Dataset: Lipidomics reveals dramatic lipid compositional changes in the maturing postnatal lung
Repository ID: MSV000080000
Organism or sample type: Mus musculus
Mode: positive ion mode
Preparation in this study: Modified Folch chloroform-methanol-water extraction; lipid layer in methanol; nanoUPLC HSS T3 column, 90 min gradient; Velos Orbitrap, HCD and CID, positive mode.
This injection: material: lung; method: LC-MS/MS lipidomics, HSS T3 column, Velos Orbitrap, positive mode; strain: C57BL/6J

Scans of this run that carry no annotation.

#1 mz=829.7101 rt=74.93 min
* 184.017=100
* 811.677=24
* 770.766=4
* 573.532=4

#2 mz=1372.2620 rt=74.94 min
* 1355.135=100
* 1354.502=77
* 1356.409=52
* 1331.649=44
* 1117.126=38
* 1146.901=35
* 954.948=34
* 981.952=34
* 1297.417=33
* 798.828=32
* 1337.475=27
* 1357.743=27
* 555.676=26
* 764.539=25
* 398.211=23
* 1155.179=22
* 1316.474=20
* 943.754=19

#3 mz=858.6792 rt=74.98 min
* 183.996=100
* 840.790=24
* 602.608=22
* 196.176=14
* 601.666=9
* 841.755=8
* 717.798=6
* 561.563=6
* 840.065=5
* 599.656=4
* 798.784=4
* 184.913=3
* 587.594=3
* 528.621=3

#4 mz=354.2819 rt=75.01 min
* 103.054=100
* 175.030=65
* 337.176=30
* 336.212=6

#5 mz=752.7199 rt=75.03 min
* 392.272=100
* 364.233=79
* 734.560=46
* 389.260=36
* 611.486=24
* 361.216=22
* 735.449=12
* 365.351=8
* 390.312=6
* 393.139=5
* 694.482=4
* 294.304=4
* 266.314=4
* 512.358=4
* 665.274=3

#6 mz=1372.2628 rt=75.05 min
* 1353.474=100
* 1354.405=96
* 762.858=61
* 1285.653=50
* 1311.306=46
* 1297.411=44
* 1338.336=38
* 1313.630=38
* 764.570=37
* 1221.409=34
* 1243.075=32
* 1336.259=32
* 999.635=29
* 964.997=29
* 940.894=28
* 763.803=28
* 1120.073=27
* 1169.964=26

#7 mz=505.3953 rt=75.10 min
* 487.479=100
* 488.353=40
* 445.348=13
* 489.357=11
* 174.194=11
* 447.386=9
* 469.435=8
* 295.219=6
* 416.819=6
* 463.537=6
* 281.346=6
* 299.250=6
* 460.314=5
* 215.172=5
* 446.489=5
* 227.153=5
* 459.418=5
* 411.305=5

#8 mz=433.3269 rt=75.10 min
* 98.984=100
* 149.022=44
* 210.948=15
* 208.951=13
* 433.333=5

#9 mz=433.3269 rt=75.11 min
* 288.985=100
* 275.070=77
* 141.054=64
* 127.058=63
* 320.851=62
* 322.874=46
* 85.016=44
* 293.171=35
* 307.124=28
* 415.380=24
* 149.009=18
* 99.099=17
* 318.930=8
* 208.934=7
* 210.986=6
* 397.434=6
* 322.014=6
* 239.194=5

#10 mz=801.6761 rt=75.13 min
* 183.981=100
* 783.654=34
* 784.554=9
* 184.918=5
* 741.677=5

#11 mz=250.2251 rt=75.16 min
* 138.085=100
* 178.115=57
* 193.082=56
* 179.119=39
* 190.090=35
* 152.998=30
* 139.995=20
* 232.157=15
* 233.141=8
* 192.152=5
* 208.099=4
* 222.196=3

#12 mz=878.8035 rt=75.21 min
* 605.552=100
* 577.501=92
* 579.517=77
* 578.492=33
* 604.549=21
* 861.795=19
* 576.518=11
* 580.519=7
* 603.599=6
* 581.518=6
* 860.886=4
* 597.488=4
* 607.675=3
* 606.489=3

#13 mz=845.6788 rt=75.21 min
* 184.029=100
* 827.725=20
* 184.973=18
* 828.724=17
* 574.538=6
* 600.737=4
* 547.474=3
* 572.322=3
* 548.602=3

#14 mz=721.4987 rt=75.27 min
* 183.976=100
* 703.500=45
* 537.571=19
* 184.993=18
* 597.529=18
* 661.502=14
* 704.213=10
* 704.901=10
* 685.802=8
* 580.631=8
* 688.148=7
* 349.190=7
* 407.341=6
* 663.514=6
* 283.158=5
* 441.374=5
* 483.522=5
* 643.706=4

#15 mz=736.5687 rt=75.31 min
* 184.072=100
* 185.075=26
* 186.076=11
* 124.999=3

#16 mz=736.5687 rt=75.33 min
* 184.007=100
* 184.980=25
* 185.956=11
* 663.463=9
* 718.609=7
* 719.588=4
* 701.611=3

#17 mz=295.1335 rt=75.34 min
* 277.138=100
* 237.165=40
* 223.281=24
* 278.188=21
* 222.167=20
* 235.108=19
* 238.211=14
* 179.178=13
* 259.193=11
* 239.054=10
* 252.274=9
* 249.214=9
* 236.156=7
* 139.024=7
* 137.120=6
* 209.191=6
* 99.110=6
* 157.016=6

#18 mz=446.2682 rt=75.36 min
* 430.130=100
* 428.349=60
* 429.325=51
* 411.340=18
* 142.096=11
* 386.399=10
* 410.288=9
* 389.281=7
* 290.176=6
* 385.381=6
* 329.149=5
* 255.119=5
* 307.189=5
* 371.190=5
* 140.170=5
* 362.265=4
* 388.193=4
* 431.101=4

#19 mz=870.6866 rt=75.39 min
* 184.012=100
* 853.726=29
* 573.546=11
* 599.537=5
* 575.464=5
* 597.608=4

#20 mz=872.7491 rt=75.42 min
* 855.756=100
* 575.507=57
* 599.503=48
* 573.446=20
* 601.528=18
* 183.960=13
* 577.508=10
* 837.776=10
* 185.001=4
* 854.756=4
* 576.315=3

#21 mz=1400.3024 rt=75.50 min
* 1383.217=100
* 1227.203=5
* 892.424=5
* 409.375=5
* 373.452=5
* 1287.159=4
* 477.403=4
* 749.701=4
* 1204.843=4
* 353.362=4
* 393.337=4
* 1025.437=4
* 464.406=3
* 1145.081=3
* 625.675=3
* 1159.097=3
* 1303.220=3
* 852.203=3

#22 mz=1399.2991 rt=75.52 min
* 1382.238=100
* 735.615=10
* 953.975=7
* 319.266=7
* 409.378=7
* 1226.333=6
* 1300.247=6
* 847.968=6
* 1022.049=5
* 1327.504=5
* 959.940=5
* 1118.416=5
* 681.693=5
* 982.250=5
* 917.850=5
* 1103.983=4
* 1158.369=4
* 886.047=4

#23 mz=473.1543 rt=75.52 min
* 195.035=100
* 116.967=28
* 237.081=22
* 361.153=10
* 417.216=9
* 103.075=4
* 134.977=3

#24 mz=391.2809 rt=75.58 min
* 148.932=100
* 279.074=93
* 113.064=31
* 166.964=22
* 261.046=19
* 373.286=16
* 71.038=11
* 374.245=5
* 331.166=3

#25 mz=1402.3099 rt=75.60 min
* 1384.456=100
* 1385.376=95
* 1344.352=30
* 1328.334=22
* 1383.459=21
* 629.531=17
* 1098.231=17
* 738.818=17
* 655.127=16
* 598.581=16
* 1342.560=15
* 1366.472=15
* 874.718=13
* 433.400=13
* 395.332=13
* 1256.468=13
* 797.867=12
* 906.020=12

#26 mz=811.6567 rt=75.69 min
* 183.991=100
* 793.680=24
* 752.629=14
* 184.975=7
* 753.566=6
* 538.592=6
* 751.633=5
* 670.625=4
* 794.644=4
* 537.713=3

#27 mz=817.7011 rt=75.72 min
* 183.999=100
* 799.805=23
* 184.975=14
* 186.072=6

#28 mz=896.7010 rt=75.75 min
* 879.765=100
* 599.507=47
* 183.964=26
* 551.541=18
* 879.136=11
* 601.606=11
* 597.555=11
* 623.592=9
* 575.507=9
* 577.665=7
* 861.797=7
* 880.366=5
* 878.347=3

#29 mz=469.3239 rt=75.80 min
* 451.371=100
* 452.365=40
* 329.105=28
* 433.313=18
* 409.389=15
* 411.336=15
* 410.151=9
* 330.147=8
* 427.259=8
* 381.251=7
* 395.308=6
* 253.254=6
* 434.378=6
* 339.194=6
* 283.061=5
* 213.214=5
* 383.178=5
* 416.421=5

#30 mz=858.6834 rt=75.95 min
* 183.959=100
* 840.815=14
* 196.100=13
* 602.587=10
* 717.720=8
* 841.915=7
* 799.624=5
* 798.798=5
* 689.800=4
* 594.415=4
* 601.616=4

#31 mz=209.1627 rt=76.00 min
* 191.159=100
* 152.042=84
* 192.178=37
* 149.080=33
* 167.170=15
* 151.157=15
* 163.120=12
* 135.061=9
* 166.118=9
* 152.897=8
* 111.132=7
* 173.108=6
* 180.887=6
* 139.003=5
* 164.999=5
* 137.134=4
* 125.121=4
* 138.032=3

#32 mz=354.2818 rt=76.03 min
* 103.058=100
* 175.082=64
* 337.220=28
* 336.376=8

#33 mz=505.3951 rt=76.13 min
* 487.516=100
* 488.431=55
* 447.313=18
* 281.200=15
* 445.451=15
* 469.484=10
* 417.368=8
* 489.451=7
* 444.747=7
* 459.451=6
* 364.325=6
* 452.494=6
* 429.281=6
* 413.367=6
* 282.040=5
* 174.212=5
* 431.368=5
* 407.480=5

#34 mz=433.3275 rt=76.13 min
* 98.984=100
* 149.022=48
* 210.948=24
* 208.952=18
* 433.333=6
* 320.918=5
* 100.111=4

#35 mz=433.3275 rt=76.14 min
* 289.052=100
* 275.044=98
* 320.859=79
* 141.042=57
* 127.062=53
* 322.919=40
* 415.275=40
* 293.146=29
* 307.254=28
* 85.058=27
* 148.975=21
* 416.316=17
* 210.990=9
* 208.937=7
* 318.953=6
* 375.315=6
* 239.019=6
* 321.944=5

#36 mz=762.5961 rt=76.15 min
* 184.036=100
* 663.427=89
* 607.385=11
* 185.020=7
* 744.600=7
* 621.528=5
* 378.362=4

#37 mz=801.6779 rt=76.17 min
* 184.059=100
* 783.665=31
* 784.623=7
* 743.563=4

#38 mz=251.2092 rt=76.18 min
* 154.060=100
* 233.182=59
* 191.144=50
* 194.094=37
* 234.097=30
* 193.095=28
* 139.091=27
* 179.072=20
* 124.043=19
* 153.140=17
* 180.065=16
* 138.102=15
* 208.136=11
* 123.133=10
* 98.097=10
* 215.152=9
* 209.060=8
* 175.086=8

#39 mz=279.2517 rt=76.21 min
* 164.142=100
* 279.254=87
* 124.111=84
* 236.210=69
* 207.184=59
* 222.195=51
* 150.127=37
* 138.127=37
* 139.122=28
* 153.137=25
* 262.226=22
* 179.153=15
* 98.096=10
* 110.096=9
* 165.137=9
* 167.153=8
* 149.022=8
* 221.199=7

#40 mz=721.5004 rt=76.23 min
* 184.004=100
* 703.539=47
* 661.514=27
* 185.073=20
* 597.502=15
* 580.662=14
* 537.541=12
* 664.863=10
* 685.703=8
* 591.354=8
* 665.497=7
* 359.228=7
* 267.115=7
* 483.691=6
* 704.694=6
* 481.399=6
* 611.651=5
* 497.566=5

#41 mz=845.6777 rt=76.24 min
* 183.993=100
* 827.795=23
* 184.945=16
* 828.729=12
* 548.477=5
* 574.617=4
* 186.037=4

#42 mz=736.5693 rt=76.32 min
* 184.072=100
* 185.075=25
* 186.076=11

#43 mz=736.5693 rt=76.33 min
* 183.985=100
* 185.019=29
* 718.615=16
* 663.297=10
* 186.009=9
* 719.491=4

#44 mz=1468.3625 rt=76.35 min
* 734.553=100
* 733.708=18
* 736.852=15
* 1409.334=12
* 1451.325=11
* 1411.430=11
* 1450.334=10
* 545.687=10
* 732.774=8
* 748.543=7
* 1438.824=7
* 774.128=7
* 1298.659=7
* 817.883=6
* 735.549=6
* 1421.426=6
* 819.834=5
* 708.918=5

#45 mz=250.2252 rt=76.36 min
* 138.055=100
* 178.101=56
* 193.117=52
* 179.166=33
* 190.172=32
* 153.170=20
* 140.095=17
* 232.179=10
* 233.122=9
* 152.088=3
* 191.121=3
* 207.045=3

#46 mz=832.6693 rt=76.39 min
* 184.037=100
* 814.726=18
* 355.041=15
* 773.651=12
* 815.952=7
* 429.077=6
* 774.630=5
* 185.023=5
* 356.107=5
* 691.703=4

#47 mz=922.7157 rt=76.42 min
* 905.746=100
* 577.521=92
* 837.759=29
* 601.564=29
* 649.638=26
* 904.872=25
* 625.617=21
* 623.627=18
* 887.893=16
* 575.539=14
* 607.632=12
* 603.611=11
* 311.159=9
* 621.567=8
* 622.950=8
* 313.326=7
* 627.636=7
* 608.507=7

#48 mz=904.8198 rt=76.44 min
* 605.579=100
* 603.578=75
* 887.839=24
* 604.618=19
* 607.629=13
* 631.612=9
* 606.541=7
* 602.802=7
* 577.622=7
* 886.755=6
* 904.809=5
* 623.627=4

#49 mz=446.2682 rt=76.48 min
* 100.111=100
* 360.027=12
* 399.766=6
* 216.240=5
* 149.042=5
* 123.116=5
* 165.118=5

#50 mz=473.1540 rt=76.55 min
* 195.035=100
* 116.967=38
* 237.081=12
* 361.153=9
* 417.215=6
* 103.075=5
* 305.091=4

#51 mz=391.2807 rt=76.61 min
* 279.088=100
* 148.972=96
* 113.061=33
* 166.963=17
* 261.094=16
* 373.258=10
* 374.231=7

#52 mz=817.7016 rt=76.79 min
* 183.996=100
* 799.698=24
* 185.002=14
* 185.943=5

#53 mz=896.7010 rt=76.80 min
* 879.729=100
* 599.517=48
* 183.971=41
* 551.489=17
* 601.534=12
* 597.495=10
* 623.513=9
* 575.525=8
* 878.805=8
* 861.721=7
* 625.633=4

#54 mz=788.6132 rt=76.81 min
* 183.996=100
* 770.671=11
* 185.002=8
* 647.599=4

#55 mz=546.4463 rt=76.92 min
* 447.321=100
* 529.387=49
* 528.387=41
* 510.859=8
* 486.400=6
* 156.138=4
* 488.354=4
* 460.900=4
* 471.428=4
* 372.405=3
* 434.445=3
* 500.566=3
* 473.329=3
* 449.094=3

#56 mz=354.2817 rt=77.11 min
* 103.060=100
* 175.053=65
* 337.217=31
* 336.356=7

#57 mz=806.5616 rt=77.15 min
* 184.041=100
* 682.762=36
* 748.565=35
* 747.734=21
* 788.659=14
* 665.569=13
* 420.293=10
* 789.532=10
* 496.395=7
* 623.656=6
* 387.293=4
* 664.451=4
* 392.363=4
* 446.372=4
* 683.734=4
* 549.411=3

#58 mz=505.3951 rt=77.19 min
* 487.370=100
* 488.401=38
* 445.367=33
* 447.310=15
* 446.346=14
* 489.387=12
* 429.381=10
* 469.492=9
* 417.266=9
* 461.232=8
* 365.344=8
* 467.124=7
* 282.109=7
* 411.363=7
* 307.328=7
* 497.030=6
* 471.312=6
* 183.138=5

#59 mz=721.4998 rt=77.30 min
* 184.019=100
* 703.543=51
* 661.529=22
* 184.992=17
* 537.444=11
* 704.695=9
* 469.387=9
* 627.552=9
* 483.452=8
* 580.615=8
* 597.500=8
* 687.030=6
* 552.656=6
* 551.578=6
* 663.666=5
* 591.387=5
* 685.764=5
* 523.455=5

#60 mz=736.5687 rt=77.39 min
* 184.072=100
* 185.076=24
* 186.076=10

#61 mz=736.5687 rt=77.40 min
* 184.051=100
* 185.055=28
* 718.611=12
* 186.004=9
* 719.611=7
* 663.492=6
* 552.320=3

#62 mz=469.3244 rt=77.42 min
* 469.322=100
* 451.429=18
* 329.193=7
* 411.297=6
* 409.321=4
* 452.296=4
* 381.306=2
* 420.754=2
* 157.151=2
* 213.138=2
* 357.182=1
* 395.196=1
* 427.238=1
* 325.172=1
* 419.376=1
* 408.709=1
* 453.153=1
* 313.172=1

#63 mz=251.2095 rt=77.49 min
* 154.097=100
* 233.142=54
* 194.107=39
* 234.227=36
* 191.140=34
* 179.162=25
* 139.082=25
* 193.080=21
* 192.100=20
* 124.124=19
* 209.039=11
* 138.128=10
* 180.068=10
* 153.151=9
* 195.146=8
* 208.140=8
* 123.110=7
* 175.150=7

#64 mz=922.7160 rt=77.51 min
* 905.792=100
* 577.581=81
* 649.619=41
* 601.611=35
* 837.709=33
* 623.509=26
* 904.944=25
* 575.517=20
* 607.552=18
* 621.593=18
* 887.764=16
* 608.502=13
* 625.614=11
* 576.602=10
* 904.202=10
* 686.503=9
* 605.549=7
* 631.630=7

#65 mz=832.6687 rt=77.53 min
* 183.992=100
* 355.083=18
* 773.557=14
* 814.782=14
* 815.908=7
* 772.710=5
* 814.180=4
* 428.956=4
* 691.782=4
* 649.587=3
* 280.959=3

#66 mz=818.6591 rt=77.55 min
* 183.975=100
* 801.625=18
* 185.027=17
* 802.751=8
* 761.657=7
* 574.450=6
* 664.542=4
* 186.054=4
* 760.601=4
* 678.618=4
* 548.443=3
* 665.326=3

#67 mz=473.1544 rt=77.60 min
* 195.034=100
* 116.967=41
* 361.153=14
* 237.081=13
* 305.092=6
* 417.217=6
* 103.075=4
* 134.977=4

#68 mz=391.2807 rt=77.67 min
* 279.056=100
* 148.924=99
* 113.079=33
* 260.993=26
* 166.915=17
* 373.232=16
* 374.175=9
* 331.234=4
* 333.123=3

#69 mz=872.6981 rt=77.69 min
* 855.759=100
* 575.524=61
* 599.487=47
* 183.992=26
* 573.523=24
* 601.500=14
* 577.557=9
* 837.765=9
* 854.951=8
* 185.051=5

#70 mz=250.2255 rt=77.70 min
* 138.082=100
* 193.113=61
* 178.159=57
* 153.188=35
* 190.148=32
* 179.185=30
* 140.172=21
* 233.137=13
* 232.150=8
* 192.197=8
* 208.121=4
* 152.100=3

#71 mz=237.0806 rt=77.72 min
* 196.038=100
* 116.967=64
* 195.035=49
* 117.970=29
* 178.121=5

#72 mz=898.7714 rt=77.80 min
* 881.763=100
* 601.514=49
* 599.495=37
* 603.539=8
* 880.925=7
* 863.802=6
* 625.502=5
* 577.486=5
* 183.952=4
* 600.495=4

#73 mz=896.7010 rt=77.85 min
* 879.744=100
* 183.997=50
* 599.497=45
* 551.515=13
* 597.586=12
* 601.591=11
* 575.530=7
* 878.560=7
* 623.494=5
* 838.592=5
* 861.818=4
* 577.487=4
* 837.754=4

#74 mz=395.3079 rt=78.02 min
* 377.344=100
* 378.246=33
* 335.247=31
* 359.273=15
* 379.272=14
* 353.031=14
* 321.187=11
* 338.286=9
* 351.152=9
* 193.215=9
* 317.211=9
* 336.104=7
* 281.159=7
* 151.076=7
* 323.323=7
* 349.214=7
* 207.237=7
* 337.261=7
